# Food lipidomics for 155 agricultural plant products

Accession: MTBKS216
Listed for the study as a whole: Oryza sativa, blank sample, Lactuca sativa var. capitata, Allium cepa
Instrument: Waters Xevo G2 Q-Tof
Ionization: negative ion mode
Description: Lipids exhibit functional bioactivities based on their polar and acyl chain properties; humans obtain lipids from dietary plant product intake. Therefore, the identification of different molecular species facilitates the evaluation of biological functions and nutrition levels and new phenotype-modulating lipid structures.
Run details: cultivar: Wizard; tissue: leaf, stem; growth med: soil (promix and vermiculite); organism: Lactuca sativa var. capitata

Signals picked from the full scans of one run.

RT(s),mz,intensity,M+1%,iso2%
301,805.580,2.4e2,-,-
301,670.469,1.9e2,-,-
301,868.624,2.7e2,-,-
301,841.583,6.8e2,-,-
301,854.588,3.7e2,-,-
301,856.590,3.2e2,-,-
301,685.484,2.8e2,-,-
301,782.572,2.8e2,-,-
301,819.537,2.6e2,-,-
301,123.056,2.2e2,-,-
301,997.694,1.6e2,-,-
302,957.549,3.3e2,-,-
302,672.473,3.3e2,-,-
302,755.562,3.1e2,-,-
302,969.533,3.0e2,-,-
302,134.035,2.9e2,-,-
302,858.638,2.6e2,-,-
302,931.627,2.4e2,-,-
302,951.485,2.3e2,-,-
302,772.578,4.8e2,-,-
302,843.608,6.6e2,-,-
302,781.580,2.7e2,-,-
302,107.022,1.8e2,-,-
303,956.537,5.8e2,-,-
303,1043.692,4.8e2,-,-
303,967.543,2.6e2,-,-
303,917.676,2.6e2,-,-
303,970.514,4.0e2,-,-
303,796.585,3.9e2,-,-
303,697.480,3.7e2,-,-
303,856.628,1.6e2,-,-
303,943.512,5.2e2,-,-
303,856.609,3.9e2,-,-
303,900.682,3.3e2,-,-
303,1005.500,2.5e2,-,-
303,808.588,1.8e2,-,-
303,693.447,5.4e2,41,-
303,1006.491,2.3e2,-,-
303,918.624,2.2e2,-,-
303,869.548,2.2e2,-,-
303,884.570,1.7e2,-,-
304,844.607,6.7e2,-,-
304,696.472,3.9e2,-,-
304,893.659,3.7e2,-,-
304,1005.479,2.0e2,-,-
304,871.619,1.5e2,-,-
304,828.569,5.0e2,-,-
304,826.552,4.4e2,-,-
304,944.510,3.3e2,-,-
304,972.520,2.2e2,-,-
304,320.720,1.8e2,-,-
304,868.530,3.1e2,-,-
304,812.542,2.8e2,-,-
304,767.574,4.8e2,-,-
304,566.414,2.7e2,-,-
304,670.448,2.5e2,-,-
304,629.482,1.8e2,-,-
305,841.596,4.7e2,-,-
305,627.482,4.9e2,-,-
305,828.585,3.3e2,-,-
305,830.675,2.1e2,-,-
305,968.539,2.1e2,-,-
305,796.588,6.4e2,-,-
305,755.548,2.8e2,-,-
305,827.562,2.5e2,-,-
305,1022.543,2.3e2,-,-
305,855.561,2.0e2,-,-
305,858.620,5.0e2,-,-
305,892.672,5.0e2,-,-
305,860.642,3.8e2,-,-
305,136.051,1.9e2,-,-
305,629.468,1.8e2,-,-
305,870.630,1.6e2,-,-
306,800.547,3.5e2,-,-
306,672.462,3.3e2,-,-
306,322.718,3.2e2,-,-
306,596.457,6.6e2,-,-
306,841.578,6.3e2,-,-
306,534.463,6.6e2,-,-
306,832.606,6.1e2,-,-
306,861.650,5.7e2,57,-
306,803.559,5.6e2,-,-
306,952.512,4.4e2,-,-
306,837.631,3.4e2,-,-
306,846.645,2.4e2,-,-
306,1005.489,2.1e2,-,-
306,971.535,5.9e2,-,-
306,826.564,5.3e2,-,-
306,637.510,4.6e2,-,-
306,898.641,2.8e2,-,-
306,123.056,2.0e2,-,-
307,197.810,4.6e2,-,-
307,828.579,4.4e2,-,-
307,868.612,3.7e2,-,-
307,195.813,3.7e2,-,-
307,697.489,3.1e2,-,-
307,637.500,1.8e2,-,-
307,753.414,1.7e2,-,-
307,685.488,1.6e2,-,-
307,835.628,4.2e2,-,-
307,691.437,2.0e2,-,-
307,144.882,4.9e2,-,-
307,846.676,3.6e2,-,-
307,956.543,2.4e2,-,-
307,504.411,4.6e2,-,-
307,870.603,2.9e2,-,-
307,600.534,2.7e2,-,-
307,485.283,1.8e2,-,-
308,896.630,4.1e2,-,-
308,861.638,4.0e2,-,-
308,820.560,1.9e2,-,-
308,1001.545,5.0e2,-,-
308,672.465,2.8e2,-,-
308,628.480,2.7e2,-,-
308,601.534,2.5e2,-,-
308,812.556,1.8e2,-,-
308,703.591,2.2e2,-,-
308,182.839,2.2e2,-,-
308,840.586,5.8e2,-,-
309,830.602,6.4e2,-,-
309,738.617,3.0e2,-,-
309,320.716,2.9e2,-,-
309,766.592,1.6e2,-,-
309,1003.549,3.0e2,-,-
309,1002.559,2.7e2,-,-
311,957.532,4.7e2,-,-
311,1593.133,4.6e2,-,-
312,197.806,6.0e2,-,-
312,1015.557,2.4e2,-,-
313,936.524,3.3e2,-,-
313,1013.546,3.2e2,-,-
313,219.842,2.1e2,-,-
314,725.621,2.6e2,-,-
314,968.554,1.8e2,-,-
315,1071.404,3.5e2,-,-
317,961.562,4.5e2,-,-
317,982.542,4.3e2,-,-
317,983.527,4.3e2,-,-
317,1009.551,3.6e2,-,-
317,962.548,3.3e2,-,-
317,1032.545,2.6e2,-,-
318,1045.709,6.5e2,-,-
318,1004.555,5.3e2,-,-
318,1023.551,4.7e2,85,-
318,995.549,3.6e2,90,-
319,992.523,6.3e2,-,-
319,769.571,5.9e2,-,-
319,1022.527,5.2e2,-,-
320,979.546,6.0e2,-,-
320,978.543,5.8e2,-,-
320,991.552,4.9e2,-,-
320,968.507,1.8e2,-,-
321,655.605,5.9e2,-,-
321,1011.565,2.2e2,-,-
322,854.597,2.5e2,-,-
322,519.434,2.2e2,-,-
322,941.700,1.8e2,-,-
322,123.054,1.7e2,-,-
322,927.491,5.3e2,-,-
322,697.487,4.2e2,-,-
322,740.621,3.0e2,-,-
323,693.452,6.3e2,-,-
323,990.495,6.0e2,-,-
323,869.602,5.0e2,-,-
323,858.626,4.5e2,-,-
323,885.638,4.0e2,-,-
323,795.606,3.7e2,-,-
323,1001.562,3.4e2,-,-
323,797.597,2.2e2,-,-
323,255.821,2.2e2,-,-
323,162.844,1.6e2,-,-
323,1014.556,6.8e2,-,-
323,925.653,3.1e2,-,-
323,1037.566,2.8e2,-,-
323,894.655,2.7e2,-,-
323,884.636,2.7e2,-,-
324,864.654,5.2e2,-,-
324,726.618,3.5e2,-,-
324,770.585,2.7e2,-,-
324,742.618,2.3e2,-,-
324,924.635,2.1e2,-,-
324,741.613,1.9e2,-,-
324,736.566,1.7e2,-,-
324,738.637,3.6e2,-,-
324,806.621,3.4e2,-,-
324,724.600,3.4e2,-,-
324,694.449,3.0e2,-,-
325,728.592,6.2e2,-,-
325,755.614,5.6e2,-,-
325,698.592,4.3e2,-,-
325,1003.714,3.7e2,-,-
325,750.638,3.4e2,-,-
325,752.610,3.4e2,-,-
325,696.475,3.0e2,-,-
325,800.557,1.9e2,-,-
326,752.623,5.0e2,-,-
326,751.618,4.5e2,-,-
326,857.617,3.4e2,-,-
326,780.603,3.3e2,-,-
326,739.626,2.8e2,-,-
